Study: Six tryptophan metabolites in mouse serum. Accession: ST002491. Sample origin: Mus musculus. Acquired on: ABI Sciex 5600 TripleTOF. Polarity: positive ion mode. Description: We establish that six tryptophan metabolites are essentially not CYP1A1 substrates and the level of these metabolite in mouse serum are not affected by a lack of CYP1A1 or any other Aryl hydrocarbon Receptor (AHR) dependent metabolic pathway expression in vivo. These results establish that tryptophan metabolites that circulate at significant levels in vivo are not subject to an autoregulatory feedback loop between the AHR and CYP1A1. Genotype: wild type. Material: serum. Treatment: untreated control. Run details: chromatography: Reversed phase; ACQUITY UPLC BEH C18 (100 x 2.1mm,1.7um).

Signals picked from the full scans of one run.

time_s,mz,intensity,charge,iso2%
803,637.3853,7.3e3,-,-
803,906.5516,4.7e3,-,-
806,622.4005,7.5e4,1,-
806,783.5627,2.7e4,-,-
806,746.4467,2.0e4,1,40
806,868.5217,1.9e4,1,-
806,870.5336,1.6e4,1,72
806,824.5527,1.4e4,1,-
806,884.5149,9.4e3,1,-
806,660.4130,8.2e3,1,-
806,768.4512,8.0e3,-,-
806,802.5114,6.1e3,1,-
806,760.4603,5.3e3,-,-
806,644.3825,5.3e3,1,-
806,814.5102,5.3e3,-,-
808,620.3850,2.5e4,1,-
808,401.3409,2.2e4,-,-
808,690.4239,1.9e4,1,-
808,812.4979,9.1e3,1,-
808,792.5615,6.9e3,1,-
808,756.4647,6.8e3,-,-
808,850.5663,5.4e3,1,-
808,912.5466,4.9e3,-,-
810,468.3036,1.1e5,1,-
810,500.2717,6.3e4,1,-
810,806.5482,5.1e4,1,-
810,828.5255,1.9e4,1,-
810,648.4152,1.8e4,1,-
810,952.5281,7.6e3,1,50
810,525.3678,7.4e3,-,-
810,476.2719,7.4e3,-,-
810,754.4466,5.0e3,1,-
813,542.3177,4.1e5,-,-
813,543.3208,2.9e5,-,-
813,564.3001,2.1e4,-,-
813,934.5169,9.7e3,1,-
813,838.5264,4.4e3,-,-
815,518.3180,8.6e4,1,-
815,788.5340,5.1e4,1,29
815,835.5923,2.0e4,-,-
815,676.4121,1.9e4,-,-
815,674.4294,6.5e3,1,-
815,862.5251,6.3e3,-,-
815,712.4437,6.0e3,-,-
815,811.5130,5.7e3,-,-
815,936.5309,5.6e3,1,-
815,385.3428,5.5e3,-,-
815,530.3175,4.7e3,-,-
815,875.5602,4.6e3,-,-
815,761.4733,4.5e3,-,-
815,857.5664,4.3e3,-,-
817,782.5594,5.4e4,-,-
817,846.5381,2.3e4,1,-
817,716.4400,2.0e4,1,-
817,833.5776,1.8e4,-,-
817,650.3955,1.6e4,-,-
817,744.4683,1.5e4,1,-
817,702.4597,1.1e4,1,-
817,810.5167,6.8e3,-,-
817,820.5687,6.6e3,-,-
817,764.4959,4.9e3,-,-
817,920.5342,4.7e3,-,-
817,791.5601,4.5e3,-,-
817,876.5173,4.5e3,-,-
820,512.3292,3.7e4,-,-
820,756.5442,1.6e4,1,-
820,814.5452,1.3e4,1,-
820,848.5505,1.1e4,-,-
820,747.4683,7.2e3,-,-
822,494.3190,5.5e5,1,-
822,496.3337,6.8e4,-,-
822,516.3003,2.7e4,1,-
822,636.3797,1.5e4,-,-
822,772.5347,1.0e4,-,-
822,786.4798,8.9e3,-,-
822,385.2703,8.6e3,1,-
822,452.2719,5.1e3,-,-
822,626.3924,4.7e3,-,-
825,502.2879,1.7e5,1,-
825,524.2703,9.5e3,-,-
825,361.2705,7.2e3,1,-
825,725.5485,6.7e3,-,-
825,910.5226,4.6e3,-,-
827,478.2879,3.7e4,-,-
827,866.5634,1.2e4,1,-
827,734.4884,1.0e4,1,-
827,888.5477,9.9e3,1,-
827,746.4806,8.9e3,-,-
827,879.5329,6.7e3,-,-
827,855.5411,4.9e3,-,-
827,735.4862,4.4e3,-,-
829,523.3508,1.5e4,-,-
829,772.5470,9.2e3,1,-
829,896.5473,7.4e3,-,-
829,962.5443,5.7e3,1,-
829,193.1574,4.6e3,-,-
829,818.5799,4.4e3,-,-
832,568.3336,2.4e6,1,7
832,526.2877,4.9e5,1,8
832,590.3159,8.6e4,1,-
832,548.2695,1.7e4,1,-
832,864.5516,1.6e4,-,-
832,796.5040,1.2e4,-,-
832,852.5309,9.6e3,1,-
832,798.5101,5.8e3,-,-
832,692.4124,5.3e3,-,-
834,482.3194,1.1e5,1,-
834,504.2956,1.5e4,-,-
834,820.5271,4.9e3,-,-
834,744.4336,4.9e3,-,-
834,344.2867,4.7e3,-,-
836,544.3344,1.0e6,1,7
836,478.2878,9.8e4,1,-
836,566.3169,3.6e4,1,-
836,560.2949,8.9e3,-,-
836,821.4626,4.8e3,-,-
839,520.3336,4.5e6,1,5
839,542.3162,1.3e5,1,-
839,518.6868,3.2e4,-,-
839,288.6318,8.1e3,-,-
839,566.3119,5.8e3,-,-
839,279.6448,5.1e3,-,-
841,772.5395,1.1e4,-,-
841,810.5846,9.3e3,-,-
841,664.4450,9.2e3,1,-
844,524.3648,2.7e4,-,-
844,343.2830,2.3e4,2,-
844,622.4345,8.9e3,-,-
844,904.5411,8.6e3,1,66
844,797.5084,7.2e3,-,-
844,732.4721,7.2e3,-,-
844,746.4890,4.9e3,-,-
844,838.5266,4.9e3,-,-
844,860.5436,4.6e3,-,-
844,861.5242,4.4e3,-,-
844,385.3412,4.3e3,-,-
846,570.3490,2.0e5,1,4
846,703.5665,1.6e5,1,11
846,784.5756,1.4e5,1,15
846,832.5732,4.1e4,-,-
846,528.3029,3.5e4,1,23
846,872.5490,1.3e4,1,-
846,844.5210,8.0e3,1,-
846,865.5535,7.9e3,-,-
846,824.5514,6.7e3,-,-
846,768.5801,6.2e3,-,-
846,912.5405,6.0e3,-,-
846,876.5775,5.5e3,-,-
848,508.3340,5.6e4,1,-
848,401.3378,2.1e4,1,-
848,775.5576,9.8e3,1,-
848,862.5246,7.0e3,-,-
848,897.5589,5.4e3,-,-
851,496.3342,1.7e6,1,4
851,518.3161,7.0e4,1,-
853,678.4602,3.8e4,1,-
853,868.5216,1.4e4,-,-
853,734.5605,1.2e4,-,-
853,902.5277,9.5e3,1,-
853,890.5570,6.6e3,-,-
853,506.3547,6.4e3,-,-
853,650.4264,6.3e3,-,-
853,796.5715,5.8e3,-,-
853,703.4305,5.1e3,-,-
855,774.5532,1.7e4,-,-
855,878.5303,1.6e4,-,-
855,836.5922,1.2e4,1,-
855,875.5747,7.7e3,-,-
855,818.5829,6.3e3,-,-
855,889.5511,5.7e3,-,-
855,900.5276,5.3e3,-,-
855,787.5837,5.2e3,-,-
855,822.5319,4.9e3,-,-
855,747.4875,4.3e3,-,-
858,546.3499,7.0e5,1,7
858,761.5774,6.7e4,-,-
858,780.5428,5.1e4,1,-
858,568.3309,4.0e4,-,-
858,788.5349,3.3e4,-,-
858,504.3020,2.8e4,-,-
858,790.5477,1.2e4,1,-
858,606.3684,9.6e3,-,-
858,880.5495,7.7e3,-,-
858,836.5296,4.3e3,-,-
860,792.5586,7.9e3,-,-
860,930.5614,7.6e3,-,-
860,858.5433,7.0e3,-,-
860,531.3193,5.6e3,-,-
860,637.3794,4.7e3,-,-
860,754.4395,4.5e3,-,-
863,454.2880,4.8e4,1,-
865,496.3338,4.6e6,1,6
865,991.6599,2.0e6,-,-
865,518.3164,1.1e5,1,8
865,494.7637,3.2e4,1,-
865,478.3243,1.6e4,1,-
865,772.4611,1.1e4,-,-
865,527.3140,7.0e3,-,-
867,522.3495,2.0e5,-,-
867,399.2462,2.0e4,1,-
867,900.5656,4.5e3,-,-
870,678.4601,2.0e4,-,-
870,624.3772,7.6e3,-,-
870,664.4125,7.4e3,-,-
870,880.5590,6.6e3,1,-
870,744.4665,6.4e3,-,-
870,796.5714,5.9e3,-,-
870,704.4358,5.3e3,-,-
870,735.5639,5.2e3,-,-
870,861.6591,4.7e3,-,-
870,626.3929,4.6e3,-,-
872,832.5737,2.8e4,-,-
872,789.5369,1.6e4,-,-
872,790.5423,1.4e4,-,-
872,395.2161,9.6e3,-,-
872,620.3867,9.2e3,-,-
872,772.5671,8.3e3,-,-
872,828.5312,8.1e3,-,-
872,831.5576,8.0e3,-,-
872,824.5408,7.8e3,-,-
872,794.5957,7.6e3,-,-
872,651.4040,7.5e3,-,-
872,852.5283,7.4e3,-,-
872,596.3640,7.1e3,-,-
872,812.5122,6.9e3,-,-
872,732.4345,6.9e3,1,-
872,934.5191,6.7e3,-,-
872,810.5167,6.6e3,-,-
872,886.5311,5.8e3,-,-
872,820.5735,5.4e3,-,-
872,799.5572,5.0e3,-,-
872,898.5590,4.9e3,-,-
872,837.5297,4.6e3,-,-
872,805.5400,4.5e3,-,-
874,846.5379,2.4e4,-,-
874,580.3544,1.3e4,-,-
874,636.3821,1.1e4,-,-
874,756.5439,9.7e3,-,-
874,852.5343,8.8e3,1,-
874,797.5087,8.0e3,-,-
874,815.5499,5.4e3,-,-
874,819.5902,5.2e3,-,-
874,980.5617,4.7e3,-,-
877,848.5505,1.3e4,1,-
877,892.5784,1.0e4,-,-
877,888.5527,9.8e3,-,-
877,608.3859,6.8e3,-,-
877,798.5385,6.2e3,-,-
877,853.5863,5.5e3,-,-
879,480.3040,3.7e4,1,-
879,540.3606,1.5e4,-,-
879,905.5425,4.7e3,-,-
882,522.3501,2.6e6,1,-
882,544.3319,1.0e5,1,-
882,525.3602,2.5e4,-,-
882,520.6943,1.4e4,-,-
882,668.4122,6.0e3,-,-
882,290.6384,5.7e3,-,-
882,669.9168,4.9e3,2,-
884,480.3382,1.3e4,-,-
884,572.3645,1.2e4,-,-
884,662.3949,4.7e3,-,-
886,482.3547,9.2e4,-,-
886,852.5856,1.2e4,1,22
886,504.3385,9.5e3,1,-
886,907.5638,7.3e3,-,-
886,836.5438,5.9e3,-,-
886,912.5514,5.7e3,-,-
886,662.4279,5.3e3,-,-
886,893.5803,5.2e3,-,-
886,891.5649,5.1e3,-,-
889,902.5304,1.1e4,1,-
889,650.4292,8.7e3,1,-
889,896.5531,7.6e3,1,-
889,818.5879,7.2e3,-,-
889,800.5661,6.3e3,-,-
889,787.5881,4.8e3,-,-
891,734.5618,9.5e3,-,-
891,816.5644,9.1e3,1,-
891,606.3716,6.1e3,-,-
891,679.4284,5.8e3,-,-
891,663.4335,5.6e3,-,-
891,754.4346,5.2e3,-,-
893,510.3504,5.3e4,-,-
893,866.5625,9.6e3,1,-
893,791.5567,8.2e3,-,-
893,872.5547,7.2e3,-,-
896,594.3700,1.1e4,1,-
896,770.5572,8.2e3,-,-
896,756.1505,8.0e3,-,-
896,820.5621,6.7e3,-,-
896,962.5586,6.3e3,-,-
896,805.5387,5.4e3,-,-
898,407.7463,6.2e3,-,-
898,800.5359,5.7e3,-,-
898,385.3427,5.2e3,-,-
898,782.4925,4.8e3,-,-
901,548.3651,1.0e5,-,-
901,796.5126,7.5e3,-,-
901,797.5162,6.8e3,-,-
901,550.3733,5.7e3,-,-
901,908.5710,5.2e3,-,-
901,769.5556,4.6e3,-,-
901,910.5199,4.4e3,-,-
903,622.4016,1.3e4,1,-
903,784.4676,7.5e3,1,-
903,865.5465,7.2e3,-,-
903,620.3824,6.8e3,-,-
903,879.5422,6.7e3,-,-
903,825.5348,4.6e3,1,-
905,510.3501,2.2e5,1,-
905,508.3712,3.5e4,1,-
905,532.3307,1.6e4,-,-
905,784.4582,6.4e3,1,-
905,793.5476,5.4e3,-,-
905,838.5456,4.5e3,-,-
905,824.5314,4.5e3,-,-
908,773.5470,1.1e4,-,-
908,746.4504,7.6e3,1,-
908,479.3251,4.8e3,-,-
908,758.1618,4.6e3,-,-
908,337.1644,4.4e3,-,-
910,608.3866,8.3e3,1,-
910,786.5117,5.3e3,2,-
910,837.5239,5.3e3,-,-
910,850.5738,4.8e3,-,-
910,654.4219,4.5e3,-,-
912,792.5469,5.2e3,-,-
912,791.5487,5.0e3,-,-
915,732.4357,6.0e3,-,-
917,689.5515,1.5e4,1,19
917,768.4592,1.3e4,-,-
917,878.5299,1.1e4,-,-
917,626.3966,4.7e3,-,-
920,756.1485,8.1e3,1,-
920,824.5575,7.9e3,-,-
920,776.5652,5.1e3,-,-
920,795.5963,4.9e3,-,-
920,801.5688,4.4e3,1,-
920,836.5317,4.4e3,-,-
922,536.3662,9.0e3,-,-
922,866.5745,7.5e3,-,-
922,760.4497,4.5e3,-,-
922,784.4678,4.4e3,-,-
924,864.5506,1.2e4,-,-
924,831.5612,8.0e3,-,-
924,679.4354,5.4e3,-,-
927,804.5434,1.9e4,1,-
927,380.2060,1.1e4,1,43
927,798.5536,8.6e3,1,-
927,833.5840,6.0e3,-,-
927,787.5844,5.9e3,-,-
927,849.5566,5.6e3,-,-
927,746.5654,5.5e3,1,-
927,750.4487,4.7e3,-,-
927,889.5577,4.7e3,-,-
929,758.5614,1.4e6,-,-
929,759.5650,1.2e6,1,6
929,780.5429,1.1e5,1,-
929,283.2606,5.0e4,1,-
929,265.2502,2.2e4,1,-
929,772.5429,1.7e4,-,-
929,429.3691,1.0e4,-,-
929,890.5608,9.7e3,-,-
929,847.5421,9.1e3,-,-
929,794.5870,6.5e3,-,-
929,819.5839,4.3e3,-,-
931,664.4101,7.8e3,1,-
931,648.4198,7.2e3,-,-
931,857.5649,6.0e3,-,-
931,676.5397,5.7e3,-,-
931,718.4452,5.3e3,-,-
931,850.5873,4.8e3,-,-
934,524.3658,6.0e5,1,6
934,546.3467,4.1e4,1,-
934,622.4011,1.2e4,-,-
934,847.5510,7.9e3,-,-
934,838.5356,5.5e3,-,-
934,609.3854,5.4e3,-,-
934,663.4382,5.1e3,-,-
934,648.4128,5.0e3,1,-
936,675.5352,7.5e3,-,-
936,865.5595,6.9e3,-,-
939,852.5348,5.3e3,-,-
939,910.5391,5.2e3,-,-
939,780.0794,4.5e3,-,-
939,770.0539,4.5e3,2,-
941,756.1570,7.9e3,-,-
941,865.5457,6.3e3,-,-
943,844.5207,4.9e3,1,-
946,878.5296,1.1e4,-,-
946,873.5562,5.5e3,-,-
948,424.3585,1.1e4,-,-
948,906.5607,1.0e4,-,-
948,828.5333,9.6e3,1,-
948,805.5397,8.1e3,-,-
948,790.5394,6.4e3,-,-
948,857.5747,6.2e3,-,-
948,398.7584,6.2e3,-,-
948,789.5349,5.5e3,-,-
